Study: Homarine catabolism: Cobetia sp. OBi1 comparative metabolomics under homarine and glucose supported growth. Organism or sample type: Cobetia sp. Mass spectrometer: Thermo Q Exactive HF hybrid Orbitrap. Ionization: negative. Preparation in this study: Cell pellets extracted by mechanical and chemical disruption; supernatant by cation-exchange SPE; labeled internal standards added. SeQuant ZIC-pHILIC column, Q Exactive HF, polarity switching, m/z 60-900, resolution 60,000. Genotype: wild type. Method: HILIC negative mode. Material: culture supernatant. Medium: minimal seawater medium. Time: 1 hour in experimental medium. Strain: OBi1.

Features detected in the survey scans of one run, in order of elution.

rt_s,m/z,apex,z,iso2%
419,256.029,9.0e4,-,-
420,121.051,3.8e5,-,-
422,115.033,7.1e4,-,-
423,131.084,2.8e5,-,-
423,141.937,1.2e5,-,-
423,239.095,7.9e4,-,-
424,114.935,1.3e5,-,-
424,63.991,8.4e4,-,-
424,74.024,6.8e4,-,-
425,221.155,6.7e4,-,-
425,171.102,5.9e4,-,-
426,61.027,8.5e4,-,-
426,244.029,5.3e4,-,-
428,188.035,2.6e5,-,-
428,292.192,9.1e4,-,-
428,152.002,7.1e4,-,-
428,125.035,7.1e4,-,-
429,115.003,7.2e4,-,-
429,134.071,5.4e4,-,-
429,100.052,1.1e5,-,-
431,201.113,2.1e5,-,-
431,161.035,1.1e5,-,-
431,172.007,8.3e4,-,-
431,71.013,7.5e4,-,-
431,189.078,6.1e4,-,-
432,178.996,1.2e5,-,-
432,124.051,1.1e5,-,-
432,198.078,8.3e4,-,-
432,147.067,7.2e4,-,-
433,109.941,3.6e5,-,-
433,107.024,1.2e5,-,-
433,157.051,1.2e5,-,-
433,65.997,1.2e5,-,-
435,259.074,3.3e5,-,-
435,158.016,7.4e4,-,-
436,152.035,1.3e5,-,-
436,326.188,8.5e4,-,-
436,215.082,6.0e4,-,-
437,61.001,2.8e5,-,-
437,117.018,9.7e4,-,-
437,406.903,9.1e4,-,-
437,61.017,7.3e4,-,-
437,133.991,7.1e4,-,-
437,210.932,6.9e4,-,-
438,212.018,1.1e5,-,-
438,162.030,1.0e5,-,-
438,87.019,9.3e4,-,-
439,174.954,2.2e5,-,-
439,311.986,1.3e5,-,-
439,490.036,7.7e4,-,-
439,200.997,7.4e4,-,-
439,275.048,5.7e4,-,-
440,96.984,2.4e5,-,-
440,240.091,6.9e4,-,-
440,144.056,6.1e4,-,-
440,139.022,1.3e5,-,-
440,168.050,1.0e5,-,-
441,113.035,2.1e5,-,-
441,138.943,1.1e5,-,-
441,146.072,8.1e4,-,-
441,82.960,6.1e4,-,-
442,129.055,8.8e4,-,-
442,95.032,7.0e4,-,-
443,475.191,1.7e5,-,-
443,212.132,1.2e5,-,-
443,110.024,9.2e4,-,-
443,135.067,7.9e4,-,-
443,149.046,6.0e4,-,-
444,165.981,4.8e5,-,-
444,206.101,1.5e5,-,-
444,189.078,9.7e4,-,-
444,183.054,9.4e4,-,-
444,183.992,8.0e4,-,-
444,172.062,7.7e4,-,-
444,61.027,7.6e4,-,-
445,72.008,1.1e5,-,-
445,117.928,8.5e4,-,-
445,93.017,7.1e4,-,-
445,123.961,6.3e4,-,-
446,82.029,3.2e5,-,-
446,162.067,1.1e5,-,-
446,137.035,1.0e5,-,-
446,100.003,7.1e4,-,-
447,92.024,2.9e5,-,-
447,67.029,1.0e5,-,-
447,108.056,8.3e4,-,-
448,170.996,9.6e4,-,-
448,156.943,9.3e4,-,-
448,275.048,6.8e4,-,-
448,215.083,5.8e4,-,-
450,239.096,1.0e5,-,-
450,227.157,1.1e5,-,-
450,292.892,1.1e5,-,-
451,105.045,3.8e5,-,-
452,194.940,1.5e5,-,-
452,128.034,1.3e5,-,-
452,221.155,6.4e4,-,-
452,172.007,6.1e4,-,-
452,133.991,5.6e4,-,-
453,171.067,2.6e5,-,-
453,212.018,1.3e5,-,-
453,96.008,8.2e4,-,-
453,200.094,6.8e4,-,-
454,152.002,2.4e5,-,-
454,155.001,1.5e5,-,-
455,448.180,9.8e4,-,-
456,65.013,4.7e5,-,-
457,141.000,2.9e5,-,-
458,79.956,1.2e5,-,-
458,146.072,1.1e5,-,-
458,93.008,8.6e4,-,-
458,146.035,7.7e4,-,-
459,145.051,3.9e5,-,-
459,120.056,3.6e5,-,-
459,121.051,2.8e5,-,-
459,133.051,2.7e5,-,-
459,118.040,2.6e5,-,-
459,134.035,2.6e5,-,-
459,150.067,1.7e5,-,-
459,122.035,1.7e5,-,-
459,413.054,1.7e5,-,-
459,175.062,1.5e5,-,-
459,144.056,1.2e5,-,-
459,299.092,9.6e4,-,-
459,93.017,6.6e4,-,-
460,131.035,3.9e5,-,-
460,130.040,3.8e5,-,-
460,173.957,3.3e5,-,-
460,107.043,2.8e5,-,-
460,157.051,2.5e5,-,-
460,389.930,2.1e5,-,-
460,96.056,1.1e5,-,-
460,227.058,9.3e4,-,-
461,311.953,1.4e5,-,-
461,239.096,1.1e5,-,-
461,406.903,7.4e4,-,-
461,310.903,2.1e5,-,-
461,120.959,2.1e5,-,-
461,117.018,1.0e5,-,-
461,312.173,8.4e4,-,-
462,61.017,1.2e5,-,-
462,80.916,7.2e4,-,-
462,300.980,6.1e4,-,-
463,155.946,1.2e5,-,-
463,283.630,7.1e4,-,-
463,129.055,5.3e4,-,-
464,139.982,2.3e5,-,-
464,143.034,1.5e5,-,-
464,249.970,9.2e4,-,-
464,123.963,5.2e4,-,-
465,96.008,1.0e5,-,-
465,448.181,9.4e4,-,-
465,61.027,9.1e4,-,-
466,120.056,4.7e5,-,-
466,68.013,4.7e5,-,-
466,136.051,4.6e5,-,-
466,131.036,4.4e5,-,-
466,81.045,4.4e5,-,-
466,123.055,4.0e5,-,-
466,133.051,3.2e5,-,-
466,111.055,3.2e5,-,-
466,110.035,3.0e5,-,-
466,171.067,2.9e5,-,-
466,138.066,2.8e5,-,-
466,95.024,2.8e5,-,-
466,124.051,2.8e5,-,-
466,186.078,2.5e5,-,-
466,159.067,2.2e5,-,-
466,147.067,2.1e5,-,-
466,96.056,1.6e5,-,-
466,177.078,1.2e5,-,-
466,190.073,9.6e4,-,-
466,114.935,8.9e4,-,-
466,61.036,7.3e4,-,-
467,99.044,7.0e4,-,-
467,187.097,6.2e4,-,-
468,122.035,2.4e5,-,-
468,67.029,2.0e5,-,-
468,173.083,1.6e5,-,-
468,123.901,1.0e5,-,-
468,239.095,7.8e4,-,-
468,105.018,7.6e4,-,-
468,233.924,6.8e4,-,-
470,82.029,4.7e5,-,-
470,148.051,3.6e5,-,-
470,163.062,3.2e5,-,-
470,107.043,2.9e5,-,-
470,107.024,2.9e5,-,-
470,97.040,2.0e5,-,-
470,114.019,1.9e5,-,-
470,125.035,1.8e5,-,-
470,74.024,1.2e5,-,-
471,133.991,6.5e4,-,-
472,287.912,1.5e5,-,-
472,116.034,1.5e5,-,-
472,94.992,8.0e4,-,-
473,297.048,1.4e5,-,-
473,217.108,6.0e4,-,-
473,92.050,2.1e5,-,-
473,171.831,9.5e4,-,-
